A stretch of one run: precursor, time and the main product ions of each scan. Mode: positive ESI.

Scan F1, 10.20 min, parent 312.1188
≤ 8 %: 65.0387; 92.0497; 96.0445; 98.9839
8–33 %: 94.0650; 110.0598
> 33 %: 138.0555

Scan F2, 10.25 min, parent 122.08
> 33 %: 61.0398; 62.0370; 62.0430

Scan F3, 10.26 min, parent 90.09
8–33 %: 70.0651
> 33 %: 72.0806; 90.0913

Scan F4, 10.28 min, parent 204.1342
≤ 8 %: 70.0655; 85.0286; 88.0754; 88.0871; 99.0438; 117.0547; 144.0653; 161.1550; 173.0902
8–33 %: 57.0449; 134.0815; 158.1286
> 33 %: 71.0494; 71.0602; 204.1332

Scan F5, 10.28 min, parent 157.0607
≤ 8 %: 81.0448; 111.0920
8–33 %: 157.0609
> 33 %: 82.0526; 83.0600; 111.0554

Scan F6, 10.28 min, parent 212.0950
≤ 8 %: 53.0023; 59.0494; 70.0650; 88.0755; 141.0211; 168.0683
8–33 %: 58.0653; 72.0807; 90.0915; 123.0109
> 33 %: 212.0960

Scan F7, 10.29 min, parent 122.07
≤ 8 %: 95.0601
8–33 %: 62.0371
> 33 %: 61.0399; 62.0431

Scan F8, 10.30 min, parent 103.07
8–33 %: 62.0371
> 33 %: 61.0399; 62.0431

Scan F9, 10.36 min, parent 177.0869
≤ 8 %: 56.0446; 70.9641; 88.0762; 99.0438; 117.0547; 123.1443; 149.9522; 160.0604
8–33 %: 114.0542; 131.0816
> 33 %: 70.0650; 71.0493

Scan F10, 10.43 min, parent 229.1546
≤ 8 %: 60.0811; 68.0497; 96.0809; 114.0552; 114.0912; 124.0763; 132.0656
8–33 %: 58.0655; 142.0866
> 33 %: 70.0650; 229.1535

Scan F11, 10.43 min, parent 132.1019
≤ 8 %: 58.0655; 71.0492; 86.0960; 88.0761; 118.9046
8–33 %: 69.0335
> 33 %: 87.0442; 114.0912; 132.1025

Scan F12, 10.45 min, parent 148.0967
≤ 8 %: 59.0731; 60.0443; 60.0811; 62.0604; 64.9276; 74.0233; 84.0811; 86.0597; 106.0495; 123.9649; 124.9685; 130.0868
8–33 %: 58.0653; 87.0443; 87.0635
> 33 %: 102.0911; 148.0972

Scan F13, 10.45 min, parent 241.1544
≤ 8 %: 70.0652; 98.0961; 128.1071; 144.1013; 168.1011; 196.0963
8–33 %: 84.0804
> 33 %: 58.0653; 241.1533

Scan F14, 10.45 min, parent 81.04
8–33 %: 53.9978
> 33 %: 54.0343

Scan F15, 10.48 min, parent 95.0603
≤ 8 %: 67.0289
8–33 %: 68.0497
> 33 %: 53.9979; 54.0343; 95.0601

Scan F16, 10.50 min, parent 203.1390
≤ 8 %: 98.0601; 125.1077; 185.1290
8–33 %: 58.0655; 72.0445; 84.0809; 112.1119; 126.0916; 129.1379
> 33 %: 100.0754; 203.1381

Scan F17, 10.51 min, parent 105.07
> 33 %: 58.0655; 59.0687

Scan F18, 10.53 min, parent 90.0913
≤ 8 %: 56.0498; 57.0574
8–33 %: 70.0650
> 33 %: 72.0811; 90.0912

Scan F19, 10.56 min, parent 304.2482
≤ 8 %: 53.0024; 71.0492; 83.0851; 85.0286
8–33 %: 55.0544; 199.1684
> 33 %: 69.0700; 111.1165

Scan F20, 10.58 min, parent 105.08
> 33 %: 58.0655; 59.0687

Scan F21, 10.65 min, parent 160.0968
≤ 8 %: 70.0649; 72.0805; 82.0646; 96.0809; 100.0756; 102.0548; 114.0910; 142.0866
8–33 %: 58.0653; 88.0755
> 33 %: 160.0969

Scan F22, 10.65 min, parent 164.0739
≤ 8 %: 69.0335; 72.0805; 100.0755; 101.0059; 118.0860; 164.0715
8–33 %: 73.0106; 87.0443; 100.0242; 118.0344
> 33 %: 61.0109; 119.0165; 147.0479

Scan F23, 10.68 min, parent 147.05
≤ 8 %: 61.0108; 82.9377; 86.0597; 105.9531
> 33 %: 64.9274; 123.9649

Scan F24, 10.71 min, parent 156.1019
≤ 8 %: 56.0498; 73.0396; 87.0442; 95.0601; 109.9318; 110.0434; 110.0707; 115.0496; 120.0603; 120.0803
8–33 %: 69.0336; 70.0651; 110.0959; 138.0910
> 33 %: 156.1020

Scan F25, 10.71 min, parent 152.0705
≤ 8 %: 69.0700; 83.0607; 85.9296; 92.0489; 106.0651; 106.1086; 109.9241; 110.0609; 134.0596
8–33 %: 73.0283; 88.0396; 107.0730
> 33 %: 80.0494; 152.0713

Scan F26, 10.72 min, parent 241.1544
≤ 8 %: 70.0651; 98.0961; 128.1072; 168.1011; 196.0967
8–33 %: 84.0804
> 33 %: 58.0653; 241.1534

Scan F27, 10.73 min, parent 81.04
8–33 %: 53.9977
> 33 %: 54.0343

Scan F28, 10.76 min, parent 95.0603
8–33 %: 68.0497
> 33 %: 53.9978; 54.0343; 95.0602

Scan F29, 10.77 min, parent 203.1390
≤ 8 %: 98.0602; 125.1078; 185.1293; 186.1127
8–33 %: 58.0652; 72.0446; 84.0811; 112.1119; 126.0919; 129.1379
> 33 %: 100.0756; 203.1382

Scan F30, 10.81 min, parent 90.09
≤ 8 %: 57.0574
8–33 %: 70.0650
> 33 %: 72.0805; 90.0913

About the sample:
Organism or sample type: Homo sapiens
Acquired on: Q Exactive
This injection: material: urine; smoking: NonSmoker; clinical group: resistant hypertension patients; method: pHILIC, Q Exactive, positive mode MS/MS; extract: chloroform/methanol/water (1:3:1)
Project: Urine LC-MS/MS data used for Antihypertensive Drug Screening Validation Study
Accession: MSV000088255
